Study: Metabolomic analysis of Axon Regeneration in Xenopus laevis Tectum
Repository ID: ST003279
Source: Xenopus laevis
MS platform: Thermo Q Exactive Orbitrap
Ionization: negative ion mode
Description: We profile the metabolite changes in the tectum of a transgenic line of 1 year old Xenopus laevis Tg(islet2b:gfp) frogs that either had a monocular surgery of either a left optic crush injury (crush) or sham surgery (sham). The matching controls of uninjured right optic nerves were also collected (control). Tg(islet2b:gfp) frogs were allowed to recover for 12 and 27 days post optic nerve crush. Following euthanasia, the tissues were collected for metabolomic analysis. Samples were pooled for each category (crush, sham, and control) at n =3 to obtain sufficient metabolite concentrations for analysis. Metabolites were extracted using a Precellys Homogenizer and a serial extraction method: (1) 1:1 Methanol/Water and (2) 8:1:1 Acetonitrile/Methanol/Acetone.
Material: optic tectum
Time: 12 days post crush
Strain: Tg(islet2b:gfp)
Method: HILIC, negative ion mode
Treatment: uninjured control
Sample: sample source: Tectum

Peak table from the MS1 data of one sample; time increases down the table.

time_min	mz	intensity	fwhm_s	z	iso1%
1.22	433.2361	9.7e3	12	-	-
1.22	269.7462	9.7e3	8	-	-
1.22	265.7504	9.7e3	6	-	-
1.22	124.9541	9.6e3	8	-	-
1.22	332.9223	9.3e3	12	-	-
1.22	168.8749	9.3e3	8	-	-
1.22	306.7729	9.0e3	12	-	-
1.22	87.7197	8.9e3	7	-	-
1.22	240.8554	8.9e3	12	-	-
1.22	139.8961	8.7e3	10	-	-
1.22	253.7729	8.7e3	8	-	-
1.22	231.8294	8.6e3	6	-	-
1.22	121.9120	8.5e3	7	-	-
1.22	182.8100	8.4e3	10	-	-
1.22	368.0844	8.3e3	10	-	-
1.22	118.9298	8.1e3	7	-	-
1.22	348.0108	7.9e3	12	-	-
1.22	789.4508	7.8e3	10	-	-
1.22	333.9950	7.6e3	8	-	-
1.22	194.8552	7.6e3	8	-	-
1.22	233.8274	7.4e3	5	-	-
1.22	113.0016	7.4e3	7	-	-
1.22	245.9476	7.3e3	6	-	-
1.22	143.8642	6.6e3	10	-	-
1.22	279.0561	6.5e3	15	-	-
1.22	438.2437	6.5e3	12	-	-
1.22	135.0749	6.4e3	9	-	-
1.22	87.7185	6.3e3	10	-	-
1.22	287.1516	6.3e3	8	-	-
1.23	244.9854	1.5e5	9	1	6
1.23	168.9887	6.9e4	7	-	-
1.23	178.8798	5.5e4	4	-	-
1.23	258.9849	3.9e4	7	-	-
1.23	167.8360	3.5e4	8	-	-
1.23	169.8328	2.5e4	8	-	-
1.23	259.0013	1.8e4	7	-	-
1.23	179.8618	1.5e4	7	-	-
1.23	171.8313	1.2e4	8	-	-
1.23	789.4649	1.2e4	6	-	-
1.23	236.0807	1.1e4	8	-	-
1.23	259.8165	1.0e4	7	-	-
1.23	318.0874	9.6e3	8	-	-
1.23	87.7173	6.9e3	8	-	-
1.25	181.8603	1.0e4	5	-	-
1.27	138.8592	1.9e5	4	-	-
1.27	201.8016	1.9e5	7	1	3
1.27	193.8151	8.9e4	7	-	-
1.27	138.0047	5.9e4	5	-	-
1.27	135.9700	5.1e4	5	-	-
1.27	194.9882	4.6e4	8	-	-
1.27	107.9927	4.2e4	5	-	-
1.27	383.1575	4.0e4	7	-	-
1.27	298.9433	4.0e4	6	-	-
1.27	172.0913	3.9e4	7	-	-
1.27	172.0831	3.6e4	8	-	-
1.27	172.0839	3.5e4	7	-	-
1.27	82.9529	2.8e4	10	-	-
1.27	314.1126	2.5e4	8	-	-
1.27	418.0813	2.3e4	7	-	-
1.27	218.8170	2.2e4	6	-	-
1.27	231.0709	2.1e4	7	-	-
1.27	166.0038	1.8e4	8	-	-
1.27	220.8140	1.7e4	7	-	-
1.27	172.0927	1.5e4	8	-	-
1.27	121.0033	1.4e4	8	-	-
1.27	165.9023	1.3e4	7	-	-
1.27	423.2076	1.2e4	6	-	-
1.27	287.0782	1.2e4	8	-	-
1.27	172.0819	1.1e4	8	-	-
1.27	117.0183	1.1e4	12	-	-
1.27	238.8583	1.0e4	13	-	-
1.27	187.8937	9.1e3	6	-	-
1.27	309.0668	9.1e3	6	-	-
1.27	200.8714	8.0e3	6	-	-
1.27	100.9027	7.6e3	12	-	-
1.27	224.0773	7.4e3	10	-	-
1.27	159.8444	6.6e3	8	-	-
1.27	238.0931	6.4e3	8	-	-
1.29	173.0845	5.3e4	7	-	-
1.29	257.8194	3.5e4	8	-	-
1.29	159.8676	2.4e4	6	-	-
1.29	241.7578	9.4e3	5	-	-
1.29	439.6846	6.8e3	4	-	-
1.32	178.9766	1.4e5	6	1	3
1.32	162.9816	1.0e5	19	-	-
1.32	148.9516	2.4e4	8	-	-
1.32	352.0729	2.4e4	7	-	-
1.32	224.9825	1.3e4	8	-	-
1.32	248.9732	7.8e3	9	-	-
1.34	80.9736	1.3e5	7	-	-
1.36	134.8646	9.6e4	5	-	-
1.39	135.9699	6.6e3	5	-	-
1.41	312.7315	1.3e4	6	-	-
1.41	158.8700	1.1e4	7	-	-
1.41	314.7292	8.5e3	9	1	23
1.41	160.8670	6.7e3	6	-	-
1.43	167.8360	2.7e4	14	-	-
1.43	98.9056	1.1e4	5	-	-
1.43	229.7908	7.0e3	7	-	-
1.44	201.8016	2.0e5	10	-	-
1.44	136.8610	1.7e5	7	-	-
1.44	187.8605	1.6e5	4	1	4
1.44	138.8592	1.5e5	4	-	-
1.44	186.1032	1.4e5	5	1	10
1.44	214.1347	1.3e5	10	1	18
1.44	157.8703	1.1e5	10	-	-
1.44	193.8152	1.1e5	4	-	-
1.44	391.1895	1.0e5	4	1	19
1.44	200.1189	9.7e4	10	-	-
1.44	381.1606	9.7e4	4	1	24
1.44	164.0041	9.6e4	5	1	3
1.44	82.9707	9.3e4	12	-	-
1.44	123.9011	9.2e4	3	-	-
1.44	386.0750	9.2e4	10	1	12
1.44	305.9636	9.0e4	4	1	13
1.44	92.0058	8.9e4	4	-	-
1.44	159.8687	7.8e4	5	-	-
1.44	190.9280	7.6e4	4	-	-
1.44	105.9593	7.6e4	10	-	-
1.44	191.0000	6.2e4	10	1	6
1.44	205.8394	6.2e4	4	-	-
1.44	173.0844	6.1e4	10	-	-
1.44	68.9944	6.0e4	13	-	-
1.44	207.8364	5.6e4	4	-	-
1.44	138.0046	5.6e4	9	-	-
1.44	142.8957	5.3e4	6	-	-
1.44	178.8798	5.3e4	10	-	-
1.44	144.9909	4.8e4	5	-	-
1.44	345.1837	4.6e4	4	1	24
1.44	194.9881	4.5e4	8	-	-
1.44	309.9587	4.5e4	4	1	8
1.44	148.0065	4.5e4	10	-	-
1.44	227.7937	4.3e4	7	-	-
1.44	180.8991	4.3e4	4	-	-
1.44	328.1283	4.2e4	4	1	17
1.44	178.8149	4.1e4	4	-	-
1.44	298.9433	4.1e4	10	-	-
1.44	258.9849	3.9e4	12	-	-
1.44	196.8110	3.7e4	4	-	-
1.44	125.8992	3.5e4	5	-	-
1.44	260.1408	3.5e4	4	1	10
1.44	135.9701	3.4e4	10	-	-
1.44	107.9927	3.4e4	10	-	-
1.44	594.3227	3.3e4	10	1	40
1.44	232.1091	3.0e4	4	-	-
1.44	118.0036	3.0e4	10	-	-
1.44	244.8069	2.9e4	6	-	-
1.44	418.0813	2.9e4	10	1	12
1.44	177.8649	2.9e4	7	-	-
1.44	250.1118	2.8e4	10	-	-
1.44	206.0125	2.8e4	10	-	-
1.44	256.0497	2.8e4	10	-	-
1.44	257.8195	2.6e4	4	-	-
1.44	180.8780	2.5e4	10	-	-
1.44	180.9725	2.5e4	4	-	-
1.44	300.0969	2.4e4	10	1	20
1.44	314.1127	2.4e4	4	-	-
1.44	220.8141	2.4e4	10	-	-
1.44	222.0802	2.3e4	10	1	16
1.44	125.8981	2.3e4	4	-	-
1.44	128.9586	2.2e4	4	-	-
1.44	218.8169	2.2e4	10	-	-
1.44	82.9529	1.9e4	9	-	-
1.44	246.8051	1.8e4	6	-	-
1.44	186.0015	1.8e4	4	-	-
1.44	121.0033	1.8e4	10	-	-
1.44	246.1249	1.8e4	4	-	-
1.44	144.8940	1.7e4	12	-	-
1.44	209.8335	1.6e4	4	-	-
1.44	259.0013	1.6e4	12	-	-
1.44	179.8618	1.5e4	13	-	-
1.44	129.9749	1.5e4	4	-	-
1.44	190.0036	1.5e4	10	-	-
1.44	287.0784	1.4e4	4	-	-
1.44	144.8927	1.4e4	6	-	-
1.44	248.9607	1.4e4	4	-	-
1.44	209.0615	1.3e4	4	-	-
1.44	102.9557	1.3e4	7	-	-
1.44	368.0842	1.3e4	5	-	-
1.44	252.1089	1.2e4	4	-	-
1.44	433.2363	1.2e4	4	-	-
1.44	214.8797	1.2e4	12	-	-
1.44	259.8165	1.1e4	5	-	-
1.44	219.0905	1.1e4	12	-	-
1.44	139.8960	1.1e4	5	-	-
1.44	321.1031	1.1e4	4	-	-
1.44	152.9246	1.0e4	10	-	-
1.44	248.8025	1.0e4	5	-	-
1.44	279.0561	9.8e3	4	-	-
1.44	165.9023	9.7e3	10	-	-
1.44	518.0748	9.6e3	7	-	-
1.44	182.9880	9.5e3	10	-	-
1.44	127.8963	9.5e3	13	-	-
1.44	258.0468	9.1e3	10	-	-
1.44	118.0138	9.0e3	5	-	-
1.44	108.9345	8.8e3	9	-	-
1.44	249.0995	8.8e3	5	-	-
1.44	84.9500	8.7e3	4	-	-
1.44	498.2802	8.6e3	13	-	-
1.44	419.2208	8.6e3	4	-	-
